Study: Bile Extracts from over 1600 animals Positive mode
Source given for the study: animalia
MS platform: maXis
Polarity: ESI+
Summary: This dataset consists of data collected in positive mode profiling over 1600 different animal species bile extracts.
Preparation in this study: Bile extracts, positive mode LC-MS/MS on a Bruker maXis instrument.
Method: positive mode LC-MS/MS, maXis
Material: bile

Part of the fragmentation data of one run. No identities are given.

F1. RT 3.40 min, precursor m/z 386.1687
386.1672=100.0;255.1053=11.1;368.1612=3.1;149.1004=3.1;327.0772=2.6;212.1023=2.6;220.1138=2.5;369.1490=2.5;274.1221=2.4;211.1508=2.2;352.0599=2.1;162.0876=2.0;166.0723=2.0;237.1426=2.0;191.1216=2.0;197.0758=2.0;249.1428=2.0;110.0009=1.8

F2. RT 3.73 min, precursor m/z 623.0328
540.0053=100.0;623.0313=87.6;477.9912=36.3;558.0190=33.6;393.9687=24.0;455.9872=22.9;475.9919=19.2;413.9744=17.6;331.9535=15.7;415.9704=14.1;541.0101=10.9;351.9584=10.3;289.9428=8.9;457.9888=7.5;333.9476=6.0;290.9273=5.6;353.9534=5.6;291.9381=5.5

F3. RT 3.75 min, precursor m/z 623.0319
540.0057=100.0;623.0309=83.4;477.9908=42.6;558.0136=33.5;393.9716=22.9;475.9957=22.4;455.9871=21.1;413.9762=14.8;415.9683=13.4;541.0084=13.2;331.9546=12.3;351.9607=8.3;478.9839=7.6;289.9448=7.6;353.9529=6.2;373.9681=5.7;457.9885=5.4;287.9472=5.1

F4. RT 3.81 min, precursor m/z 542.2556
429.1737=100.0;542.2578=43.0;430.1758=22.9;326.1460=17.5;372.1476=9.1;255.1034=6.5;120.0820=5.1;162.0956=5.1;429.0852=5.1;154.0479=4.9;282.1386=4.3;498.2792=4.3;380.1503=4.2;403.2223=4.1;519.1227=4.1;201.1248=3.9;431.1278=3.9;111.0759=3.8

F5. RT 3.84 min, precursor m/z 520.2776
120.0804=100.0;132.1008=14.6;191.1156=11.0;136.0887=8.8;518.2554=8.5;136.0774=8.4;261.1114=8.3;245.1223=8.2;121.0843=8.0;130.0396=7.6;236.0966=7.6;185.0926=7.4;237.1214=7.3;192.1210=7.2;228.0898=6.9;306.2197=6.8;219.1097=6.7;234.0674=6.7

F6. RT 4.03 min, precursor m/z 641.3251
641.3236=100.0;528.2407=54.4;429.1746=25.9;529.2469=14.4;482.2373=9.6;430.1711=4.4;411.1634=3.7;552.2343=2.7;602.0114=2.7;383.1746=2.3;510.2386=1.9;530.2584=1.9;527.2681=1.9;527.2244=1.8;268.1338=1.8;483.2448=1.7;570.2448=1.7;333.1671=1.6

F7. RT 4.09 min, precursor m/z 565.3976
565.3946=100.0;175.1245=12.1;547.3757=6.5;171.1199=5.4;206.1056=5.1;255.1231=5.0;173.1020=5.0;268.0656=4.5;168.0698=4.4;243.1045=4.4;175.0979=4.3;532.2125=4.3;115.0830=4.3;375.1504=4.3;319.2380=4.2;337.2701=4.1;345.1732=4.0;233.1103=3.9

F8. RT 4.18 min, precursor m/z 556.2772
556.2726=100.0;296.1549=11.7;326.1502=10.8;538.2587=6.5;383.1752=5.6;383.1382=3.8;539.2618=2.9;306.1441=2.6;312.1259=2.4;255.1106=2.3;538.1403=2.3;509.1407=2.1;162.0858=2.1;177.0970=2.0;411.1620=2.0;206.0853=2.0;265.0971=2.0;256.1172=1.9

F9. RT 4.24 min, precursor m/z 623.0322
540.0067=100.0;623.0289=82.1;477.9886=42.3;558.0203=32.5;475.9934=28.0;393.9689=25.1;455.9867=19.5;413.9774=18.3;415.9742=17.0;331.9549=15.3;351.9626=11.4;541.0082=10.8;289.9469=9.0;287.9475=6.1;373.9679=6.1;457.9839=5.7;269.9360=5.6;395.9694=5.3

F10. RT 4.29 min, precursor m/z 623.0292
540.0054=100.0;623.0314=97.1;477.9891=37.0;558.0179=34.1;475.9944=23.8;393.9714=22.4;455.9889=17.5;415.9709=14.7;413.9751=13.6;331.9523=12.6;541.0092=10.7;351.9591=9.1;289.9413=6.9;457.9773=6.2;333.9500=5.0;478.9916=4.8;329.9612=4.4;290.9254=4.4

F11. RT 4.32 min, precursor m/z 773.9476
462.2656=100.0;480.2742=40.5;463.2690=31.0;498.2876=24.8;337.2528=18.9;481.2800=13.0;464.2689=9.2;499.2896=7.8;516.2972=7.8;482.2763=4.3;338.2551=3.9;319.2440=3.2;465.2702=2.2;500.2888=2.1

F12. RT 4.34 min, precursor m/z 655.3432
655.3499=100.0;542.2594=75.5;429.1796=31.9;543.2583=22.4;430.1784=9.0;544.2671=7.4;395.2336=6.8;282.1239=6.2;383.1793=5.7;524.2541=5.3;411.1746=4.5;326.1925=4.4;243.1201=4.3;326.1481=4.1;227.1812=4.0;496.2292=3.9;201.0819=3.9;653.3503=3.7

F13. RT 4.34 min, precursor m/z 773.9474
462.2665=100.0;480.2737=32.2;463.2725=27.7;498.2888=21.4;337.2486=20.2;464.2682=10.0;338.2543=9.5;481.2740=9.4;499.3015=8.3;462.1672=7.1;516.3046=6.8;499.2696=6.7;319.2448=5.1;516.2567=4.5;465.2590=4.1;482.2639=3.8;560.2622=3.4;354.1697=3.4

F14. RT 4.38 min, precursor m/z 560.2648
560.2645=100.0;558.2480=3.9;337.2565=3.8;278.0994=2.9;196.0946=2.4;188.0991=2.2;305.1454=2.2;357.0934=2.2;463.2702=2.1;524.2182=2.1;337.2143=2.1;333.2052=2.0;168.0777=2.0;266.1960=2.0;506.2045=2.0;367.1975=2.0;418.2036=1.9;273.1436=1.9

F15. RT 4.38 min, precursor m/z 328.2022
296.1729=100.0;253.1160=30.3;147.0812=29.6;233.0371=28.0;297.1779=22.2;117.0733=21.5;251.0460=19.9;254.1297=19.8;152.0643=18.2;296.1230=16.0;153.0685=13.5;196.1444=13.3;234.0364=11.2;228.0881=10.6;229.1067=9.8;265.1221=8.3;240.1203=8.2;175.0143=7.4

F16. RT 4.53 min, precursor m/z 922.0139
922.0140=100.0;678.1711=9.1;201.1360=6.4;567.3082=6.3;633.2852=6.1;302.1315=5.8;406.1086=5.7;469.0733=5.7;523.1306=5.6;401.1566=5.5;304.9837=5.2;312.1737=5.2;319.1353=5.2;416.1922=5.1;538.2155=5.1;595.1930=5.1;219.1193=5.0;301.1395=5.0

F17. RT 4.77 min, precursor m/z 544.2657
544.2658=100.0;170.0480=14.1;108.0565=3.6;542.2622=3.6;490.2959=3.4;340.2763=3.4;255.0683=3.0;138.0235=2.9;366.2899=2.8;508.3174=2.8;461.3344=2.7;508.2908=2.7;194.1045=2.6;140.0692=2.6;145.1023=2.6;175.1493=2.5;190.9025=2.4;123.0877=2.3

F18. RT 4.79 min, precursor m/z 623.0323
540.0041=100.0;623.0324=93.3;477.9890=41.5;558.0186=37.2;393.9695=26.9;475.9905=26.2;455.9855=16.8;413.9756=15.9;541.0087=13.6;415.9724=13.5;331.9546=10.8;289.9438=9.0;351.9543=8.7;290.9271=6.9;478.9842=6.6;287.9504=6.3;333.9522=6.0;457.9838=5.7

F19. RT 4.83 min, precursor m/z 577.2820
577.2800=100.0;538.2590=12.1;142.9365=10.2;461.2950=6.5;158.0932=5.1;556.2405=4.9;575.3232=4.2;544.2722=4.1;305.0869=3.8;575.2705=3.8;247.1090=3.4;381.2653=3.2;177.0913=3.2;528.3012=3.1;329.1817=3.0;179.1188=2.9;558.3572=2.9;107.0868=2.9

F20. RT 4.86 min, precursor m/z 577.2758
577.2761=100.0;142.9375=14.7;538.2541=12.2;556.2729=6.4;141.0594=4.6;538.2012=4.5;461.2076=4.3;181.0944=4.2;457.3019=4.1;432.2103=4.0;351.2205=3.7;140.0749=3.4;229.1953=3.3;282.1528=3.1;575.2916=3.1;184.0848=2.9;575.3566=2.9;128.0776=2.9

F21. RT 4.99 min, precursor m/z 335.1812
302.2466=100.0;335.1821=35.0;303.2528=23.6;302.1928=17.4;196.1471=17.0;274.2393=15.4;173.1178=12.7;131.0878=11.8;109.1052=10.8;304.2479=10.3;297.0471=10.2;283.6947=10.0;176.1506=9.8;282.2554=9.6;139.0745=9.4;189.1225=9.2;250.9413=9.2;172.1026=9.0

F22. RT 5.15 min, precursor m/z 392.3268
319.3119=100.0;392.3217=76.0;346.3215=66.3;320.3105=33.0;348.3268=24.7;149.0257=21.3;347.3151=18.1;95.0640=16.0;331.3090=14.1;254.2930=13.1;319.2553=12.7;124.0912=9.9;193.1058=9.4;119.0885=9.0;317.3124=8.7;390.2748=8.4;375.2116=8.1;390.3226=8.1

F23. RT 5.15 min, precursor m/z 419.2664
137.0467=100.0;390.2769=14.6;138.0500=10.1;137.0000=7.3;353.2310=7.0;111.0620=6.4;290.1672=6.2;388.2792=6.2;121.0354=5.7;105.0593=4.8;116.0738=4.8;109.0706=4.7;322.2136=4.6;123.0788=4.5;128.0714=4.5;233.1633=4.5;134.1056=4.4;133.1083=4.4

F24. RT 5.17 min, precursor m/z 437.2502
437.2508=100.0;153.0412=32.5;204.1385=10.3;121.0729=9.6;128.0681=9.4;435.2328=9.2;348.3371=8.7;201.1309=8.0;167.1529=7.6;202.1070=7.6;376.2357=7.3;211.1358=6.7;227.1854=6.7;434.3769=6.7;258.9671=6.6;368.0800=6.5;237.1297=6.4;377.1935=6.4

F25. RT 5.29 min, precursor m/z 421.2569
137.0452=100.0;390.2697=20.7;161.1284=12.8;130.0866=11.6;109.1006=10.2;419.1798=9.2;138.0538=8.9;302.2004=7.7;191.1659=7.6;294.2593=7.5;215.1816=7.2;138.0298=6.9;111.0819=6.1;176.1099=6.0;98.9863=5.8;238.1469=5.8;159.1223=5.8;391.2832=5.8

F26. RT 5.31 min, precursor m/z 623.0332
540.0058=100.0;623.0317=87.3;477.9886=46.0;558.0164=31.0;475.9967=27.7;393.9694=27.5;413.9790=17.7;331.9513=17.0;455.9887=16.6;541.0062=13.6;415.9760=13.5;351.9640=7.1;478.9736=6.5;287.9506=6.2;289.9454=6.1;311.9492=6.0;457.9698=6.0;371.9734=5.7

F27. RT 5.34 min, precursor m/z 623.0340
540.0057=100.0;623.0322=83.9;558.0166=41.8;477.9885=38.5;393.9701=33.2;475.9950=25.4;455.9848=22.3;415.9765=18.9;541.0118=16.5;331.9525=15.7;413.9789=12.2;351.9615=11.2;457.9825=10.4;289.9449=8.8;287.9453=8.4;373.9664=7.7;477.9308=7.3;291.9352=6.9

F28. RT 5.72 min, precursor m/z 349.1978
349.1952=100.0;147.1064=12.8;119.0856=7.9;239.1810=7.6;330.2039=6.6;198.1506=5.1;318.2800=4.8;247.0792=4.6;217.1496=4.6;325.1439=4.4;331.2668=4.4;227.0505=4.4;165.1264=4.2;139.0719=4.1;105.0598=4.0;189.1155=3.9;193.1179=3.9;316.1410=3.9

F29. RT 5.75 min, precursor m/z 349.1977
349.1985=100.0;303.2713=32.0;331.2659=25.8;147.1080=13.4;179.1407=13.3;332.2590=13.0;303.2414=9.8;159.1240=9.4;191.1405=9.4;107.0908=8.0;163.1525=7.9;121.1007=7.4;136.0861=7.1;149.0970=6.7;199.1069=6.4;131.0864=6.2;135.1184=6.2;157.0738=6.1

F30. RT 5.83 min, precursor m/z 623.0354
540.0041=100.0;623.0327=97.7;477.9864=48.0;558.0132=35.2;475.9939=26.4;393.9709=25.8;455.9866=21.0;413.9788=20.1;415.9745=15.9;541.0069=14.3;331.9528=13.6;351.9625=12.8;289.9434=8.9;395.9689=8.7;457.9865=7.6;311.9421=6.3;333.9517=5.6;290.9206=5.6

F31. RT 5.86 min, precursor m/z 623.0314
540.0085=100.0;623.0302=95.4;477.9894=44.0;558.0208=29.8;475.9911=29.7;393.9682=22.2;455.9879=21.9;415.9718=17.1;413.9760=16.0;331.9558=13.1;351.9579=11.5;291.9387=10.5;541.0120=9.2;287.9464=8.6;289.9369=8.5;395.9628=6.5;269.9389=6.4;457.9902=6.4

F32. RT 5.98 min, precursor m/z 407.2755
407.2765=100.0;184.0716=18.3;405.2457=8.1;151.1138=5.5;169.1007=5.5;228.9856=5.4;273.1304=5.2;183.1198=4.9;276.1187=4.8;347.1874=4.6;405.2012=4.6;105.0727=4.4;122.1111=4.4;173.0304=4.4;182.1380=4.4;133.1050=4.3;318.1911=4.3;189.1481=4.3

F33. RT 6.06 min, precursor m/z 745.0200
504.3395=100.0;445.2692=41.0;184.0742=29.4;104.1087=18.3;505.3425=16.0;446.2751=13.4;482.3601=9.6;397.2269=7.5;407.2757=7.5;506.3327=7.1;742.4626=6.1;395.2789=5.2;416.2516=5.1;363.1979=4.3;104.0662=4.3;371.2289=4.2;347.2198=4.0;397.2615=3.9

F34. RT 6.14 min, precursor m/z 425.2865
425.2873=100.0;407.2801=52.5;375.2492=27.1;364.2791=18.1;166.0545=15.8;408.2709=14.1;393.2558=10.8;237.1383=10.2;161.1315=8.0;175.1518=7.8;376.2566=7.3;318.2757=7.1;238.1636=7.0;187.1514=6.9;423.3098=6.8;423.2802=6.4;376.2392=5.8;105.0752=5.4

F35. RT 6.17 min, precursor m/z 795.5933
409.2920=100.0;410.2945=26.4;184.0729=17.1;425.2852=4.3;411.2163=3.2;411.2957=2.9;405.2540=2.4;504.3414=2.2;407.2764=2.1

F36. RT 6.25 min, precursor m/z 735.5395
409.2907=100.0;410.2950=25.0;349.2355=24.5;184.0746=6.0;411.2941=4.5;350.2422=4.3;410.2102=2.7

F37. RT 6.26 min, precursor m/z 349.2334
349.2287=100.0;209.1161=9.4;209.0870=6.0;152.0770=5.9;161.0912=5.7;292.2997=5.5;308.2663=5.4;287.2179=5.3;131.0727=5.2;235.1260=5.2;315.2241=5.2;347.2772=5.0;145.0996=4.8;137.0661=4.8;264.2643=4.7;150.0276=4.5;207.0980=4.5;186.1334=4.4

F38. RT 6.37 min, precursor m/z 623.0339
540.0055=100.0;623.0307=85.6;477.9888=46.7;558.0202=33.5;393.9752=24.5;476.0000=24.4;455.9830=24.3;413.9806=20.2;331.9546=16.8;351.9577=15.9;184.0758=15.5;541.0082=15.4;415.9774=14.0;289.9429=9.1;290.9308=8.3;373.9657=7.9;329.9648=6.6;457.9888=6.5

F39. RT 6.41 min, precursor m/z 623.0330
540.0072=100.0;623.0313=89.5;477.9902=37.9;558.0174=26.9;393.9715=20.0;475.9929=19.7;455.9869=18.2;331.9522=12.4;415.9744=12.3;413.9792=11.9;541.0115=9.6;351.9631=8.5;289.9387=7.2;539.9221=6.7;478.9926=6.0;371.9751=5.8;269.9390=5.5;290.9256=5.1

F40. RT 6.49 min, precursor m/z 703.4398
363.2117=100.0;184.0732=46.7;364.2148=16.8;185.0759=3.7;365.2156=2.1;373.2325=2.0

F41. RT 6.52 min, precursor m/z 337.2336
337.2376=100.0;133.1187=6.8;145.1043=6.7;173.1266=5.6;135.0830=5.5;306.2142=5.0;133.0965=4.7;121.1032=4.5;249.1915=4.4;145.0726=4.3;193.1569=4.2

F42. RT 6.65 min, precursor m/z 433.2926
433.2889=100.0;332.1945=6.1;204.1148=4.0;184.0725=3.4;416.3723=2.9;331.1852=2.8;203.0999=2.6;431.3727=2.6;251.1489=2.2;237.1433=2.1;190.9680=2.0;259.1787=2.0;417.3963=1.8;402.3164=1.8;168.0749=1.8;258.0505=1.7;180.1625=1.6;197.1293=1.6

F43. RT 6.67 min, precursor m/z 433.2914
433.2903=100.0;332.1963=15.4;331.1877=11.3;161.0623=3.6;150.0947=2.8;416.3871=1.9;237.1450=1.8;259.1553=1.8;333.1924=1.7;402.3490=1.5;204.1177=1.4;431.3681=1.2;362.3023=1.2;332.1178=1.2;251.1680=1.2;315.1521=1.2;203.1041=1.1;174.9568=1.1

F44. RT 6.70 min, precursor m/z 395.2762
395.2754=100.0;184.0749=16.9;236.2399=11.9;155.0120=9.4;98.9818=6.8;236.2132=4.9;261.1759=4.5;333.2743=3.9;107.0871=3.4;362.3586=3.2;236.1755=3.2;124.9972=3.0;334.2638=2.8;237.2324=2.7;135.1143=2.5;333.1808=2.5;225.1112=2.4;185.0693=2.3

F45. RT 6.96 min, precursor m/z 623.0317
540.0046=100.0;623.0289=82.0;477.9906=35.9;558.0134=33.6;393.9700=22.9;475.9940=22.6;455.9867=17.7;415.9706=17.7;413.9805=14.8;541.0134=12.3;331.9595=10.5;457.9827=8.7;478.9909=8.1;455.9533=7.7;289.9425=7.5;307.2148=7.2;354.9401=6.6;539.8907=6.5

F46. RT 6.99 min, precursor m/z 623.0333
540.0042=100.0;623.0329=93.3;477.9861=38.4;558.0177=28.8;393.9683=25.8;475.9913=23.4;415.9651=19.8;331.9555=16.2;455.9822=15.9;541.0097=14.4;413.9851=14.0;289.9431=11.7;457.9875=8.4;351.9657=7.9;413.9536=7.0;287.9443=6.7;269.9372=6.4;414.9744=6.0

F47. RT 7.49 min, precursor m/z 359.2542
359.2515=100.0;184.0748=5.4;172.1320=5.1;169.0991=4.7;299.1585=4.6;191.0160=4.5;138.0506=4.4;143.0919=4.4;121.1080=4.2;155.0908=4.1

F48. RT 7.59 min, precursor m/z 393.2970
393.2953=100.0;184.0713=50.1;236.2341=26.9;391.2763=24.5;155.0207=4.2;125.0025=3.9;264.2615=3.8;327.2495=3.6;237.2303=3.5;327.2208=3.5;195.1183=3.3;237.1505=3.2;98.9854=3.1;132.1048=3.1;373.3643=3.0;216.9723=2.9;230.0658=2.9;137.9904=2.8

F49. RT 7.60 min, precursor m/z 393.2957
393.2931=100.0;184.0735=68.4;236.2373=31.1;391.2904=17.5;237.2366=9.4;185.0787=8.7;98.9895=6.6;155.0122=5.1;125.0040=4.9;237.1394=4.3;227.1202=3.8;267.1963=3.8;236.1875=3.8;327.2038=3.4;195.1207=3.2;209.1273=3.1;186.0526=2.9;124.9770=2.9

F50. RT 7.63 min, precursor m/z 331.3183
184.0737=100.0;236.2363=66.4;124.9966=20.1;242.2469=13.8;264.2642=13.3;250.2470=11.9;251.2580=10.4;105.0658=8.1;185.0625=8.0;159.1146=7.6;237.2488=7.0;186.0688=6.8;119.0839=6.4;126.9844=6.3;109.1001=6.0;184.0375=5.9;273.2052=5.7;123.1139=5.4

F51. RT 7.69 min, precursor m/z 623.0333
540.0072=100.0;623.0310=91.2;477.9847=36.4;558.0236=35.6;455.9857=24.6;475.9862=20.5;413.9764=18.1;393.9707=16.8;415.9715=16.1;541.0157=14.2;204.9728=11.5;353.2437=9.1;331.9494=8.6;291.9376=8.5;351.9614=8.4;478.9918=7.7;373.9559=7.6;332.9357=6.7

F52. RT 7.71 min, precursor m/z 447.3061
447.3051=100.0;415.2787=34.5;416.2875=10.0;383.2527=5.3;417.2883=5.0;385.2561=2.4;384.2540=2.1;357.2038=2.1;418.2978=1.7;400.2536=1.6;361.2721=1.4;98.9858=1.3;229.1201=1.0;386.2744=0.7;362.2643=0.7

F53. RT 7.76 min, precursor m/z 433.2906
433.2895=100.0;332.1932=79.2;147.0411=67.0;333.1979=47.5;204.1110=36.5;334.2019=16.4;251.1672=15.9;237.1405=15.0;205.1202=13.0;147.0148=10.6;259.1631=10.4;105.0622=9.5;158.9586=7.6;148.0450=6.2;204.0811=6.2;431.3025=6.2;189.0915=5.5;238.1454=5.3

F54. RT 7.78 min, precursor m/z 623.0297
540.0052=100.0;623.0295=91.3;477.9892=45.6;558.0179=39.2;475.9903=26.0;393.9782=23.3;413.9766=17.3;455.9856=17.3;331.9576=17.2;415.9683=15.6;541.0096=10.6;351.9628=9.5;289.9420=8.7;329.9580=8.7;287.9468=7.5;395.9623=7.3;352.9374=7.2;478.9850=6.5

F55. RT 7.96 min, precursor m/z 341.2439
184.0729=100.0;264.2697=35.0;265.2726=24.9;185.0774=14.9;125.0012=12.9;131.0874=11.8;147.1164=9.9;265.2283=9.1;173.1344=8.9;293.2260=8.2;131.0623=7.8;96.0843=7.7;107.0839=7.5;341.2464=7.2;121.0977=7.0;161.1302=6.5;187.1492=6.1;199.1539=6.1

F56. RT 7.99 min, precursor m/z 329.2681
184.0731=100.0;264.2666=36.2;124.9983=14.5;265.2768=13.1;327.0806=11.0;286.2702=7.2;117.0790=7.1;123.0841=5.8;145.1008=5.7;185.0828=5.4;285.2569=5.0;270.2848=4.9;265.2377=4.2;228.2482=4.2

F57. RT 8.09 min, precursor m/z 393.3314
184.0732=100.0;236.2366=40.5;264.2693=14.5;237.2367=13.4;125.0029=8.9;123.1154=8.3;160.1276=7.2;181.1609=7.1;159.1198=6.1;157.0952=6.0;375.3343=5.9;251.1709=5.6;193.1840=5.3;98.9787=5.2

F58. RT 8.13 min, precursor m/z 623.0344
540.0056=100.0;623.0306=94.4;477.9864=36.0;558.0262=29.0;413.9838=25.8;455.9848=23.7;393.9596=18.2;475.9916=16.2;415.9628=11.3;331.9542=10.7;457.9758=9.6;541.0074=9.5;287.9461=9.5;309.9436=7.2;351.9297=7.2;289.9479=6.7;477.9009=6.5;540.9479=6.5

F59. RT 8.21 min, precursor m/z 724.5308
724.5355=100.0;184.0751=49.9;200.9535=6.7;562.4779=5.7;185.0720=4.6;721.4435=4.3;528.4734=4.3;722.6063=4.1;226.9555=3.9;158.9580=3.8;540.4402=3.7;540.4877=3.2;186.0815=3.1;659.5020=3.1;399.2768=3.1;498.3407=3.1;346.7975=2.9;286.0342=2.8

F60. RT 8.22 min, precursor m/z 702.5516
184.0732=100.0;264.2633=78.1;278.2815=34.3;146.9837=30.9;226.9497=22.8;516.4697=21.6;504.4832=19.7;265.2713=14.7;640.4657=10.6;699.5464=10.1;517.4852=9.1;252.2704=8.4;528.4591=8.2;252.2412=7.7;641.4642=7.7;492.4789=6.8;266.2841=6.5;506.4850=6.4

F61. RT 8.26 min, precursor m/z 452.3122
452.3121=100.0;301.1396=10.5;413.2590=6.9;98.9817=6.7;140.0718=5.1;431.3105=4.9;164.0416=4.8;135.0042=4.6

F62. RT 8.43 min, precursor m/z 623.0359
623.0347=100.0;540.0017=88.9;477.9885=42.2;558.0205=39.7;475.9984=24.2;393.9652=23.6;455.9839=18.9;331.9531=18.3;541.0128=17.6;351.9465=15.5;415.9716=14.9;413.9820=14.3;289.9399=11.4;125.9900=10.7;291.9455=9.2;373.9631=8.3;352.9505=8.1;333.9449=7.6

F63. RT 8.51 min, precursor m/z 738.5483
738.5563=100.0;184.0747=53.5;558.5032=12.7;158.9713=11.9;97.0975=11.1;378.9170=10.0;226.9526=9.6;373.2224=9.5;200.9541=8.9;216.9321=8.5;301.1307=8.3;336.9272=7.6;226.9312=7.2;260.9100=6.8;135.0076=6.7;200.9392=6.7;260.9372=6.6;266.8537=6.6

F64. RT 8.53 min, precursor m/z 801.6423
184.0737=100.0;801.6375=60.5;433.2924=23.0;341.2070=17.2;200.9510=6.9;369.2311=6.0;226.9507=6.0;401.2601=5.4;185.0813=5.1;434.2731=4.8;402.2646=3.8;320.8629=3.2;402.2306=2.8;135.0054=2.8;186.0798=2.6;186.8892=2.5;185.0599=2.4;482.7398=2.3

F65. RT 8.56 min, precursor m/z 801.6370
184.0740=100.0;801.6404=62.9;433.2928=29.7;401.2622=12.5;341.2066=9.3;200.9558=8.9;434.2993=8.6;226.9555=8.0;185.0728=6.8;373.2307=5.7;369.2380=4.1;124.9988=4.0;158.9585=3.2;186.0789=3.0;462.8684=2.5;394.8996=2.5;310.9241=2.4;404.9011=2.3

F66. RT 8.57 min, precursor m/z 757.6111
184.0733=100.0;371.2528=19.8;757.6108=18.9;185.0745=8.1;216.9269=7.0;146.9838=6.3;200.9516=6.3;739.6042=5.7;754.5833=4.6;226.9521=4.1;754.5547=4.0;371.1980=3.7;372.2619=3.6;755.5670=3.1;390.2444=2.9;124.9991=2.7;389.2361=2.5;242.9198=2.5

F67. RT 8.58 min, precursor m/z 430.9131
158.9640=100.0;226.9510=53.4;158.9335=12.1;386.3040=10.5;404.3078=9.5;138.0567=9.0;246.1465=8.7;387.3069=8.4;159.9691=8.4;191.0592=8.3;429.3129=8.3;166.0825=7.8;204.1061=7.7;148.0365=6.9;260.1672=6.4;120.0485=6.2;294.9440=6.2;288.1852=6.1

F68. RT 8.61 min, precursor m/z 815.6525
184.0739=100.0;815.6483=12.3;200.9538=10.4;185.0784=7.9;447.2970=7.6;319.1852=4.6;687.5217=3.9;226.9478=3.9;336.9304=3.5;686.5229=3.4;146.9766=3.4;125.0014=3.2;305.9841=2.2;317.1777=2.2;688.5336=2.2

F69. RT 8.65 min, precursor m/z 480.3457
236.2364=100.0;250.2507=19.3;237.2338=17.5;224.2348=16.5;480.3501=15.6;254.2407=10.2;238.2498=6.9;237.2012=4.0;255.2527=3.8;125.0033=3.7;236.1754=3.5;441.2951=3.1;264.2610=2.7;154.9597=2.7;184.8872=2.6;478.3446=2.6;268.2692=2.2;204.1352=2.2

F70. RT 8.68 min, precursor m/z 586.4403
518.4520=100.0;519.4538=41.8;566.4762=9.9;567.4584=8.0;244.9771=7.2;226.9599=7.0;200.9483=7.0;520.4683=6.6;190.1114=6.0;184.8929=6.0;584.3691=5.8;584.5887=5.6;157.8971=5.3;518.1917=5.3;386.3333=5.2;359.0291=4.8

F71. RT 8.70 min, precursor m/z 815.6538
184.0739=100.0;815.6528=41.8;447.3047=18.4;319.1875=11.0;687.5369=9.4;185.0709=9.0;200.9519=8.0;448.3115=6.4;336.9280=6.4;686.5168=6.3;445.2950=5.8;226.9532=5.7;687.4825=5.0;688.5345=4.7;369.2338=4.4;813.6647=4.4;265.1764=3.9;317.1761=3.5

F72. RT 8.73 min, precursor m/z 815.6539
184.0723=100.0;815.6507=37.6;447.3094=26.8;200.9536=17.1;226.9460=10.7;687.5321=9.1;185.0802=8.8;448.3023=7.0;319.1809=7.0;686.5160=6.0;813.6419=5.8;186.0771=5.3;318.1594=4.8;369.2371=4.5;184.8899=4.2;633.5231=4.1;688.5541=4.1;336.9100=4.0

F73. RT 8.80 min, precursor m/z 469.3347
469.3301=100.0;329.1645=54.7;189.0130=34.7;200.9481=13.4;330.1865=8.5;178.0863=6.0;331.1790=5.7;329.1260=5.3;170.9888=5.0;139.0091=4.8;466.3864=4.8

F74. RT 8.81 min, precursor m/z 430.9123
165.0918=100.0;191.1068=33.5;158.9650=24.0;177.0894=21.1;205.1160=19.3;166.0948=18.4;163.1116=17.3;226.9520=14.2;149.0948=12.0;219.1400=9.9;201.1268=9.2;175.1104=8.8;192.1110=8.2;177.1327=7.4;233.1470=7.4;429.3606=7.1;373.2998=7.1;163.0809=6.7
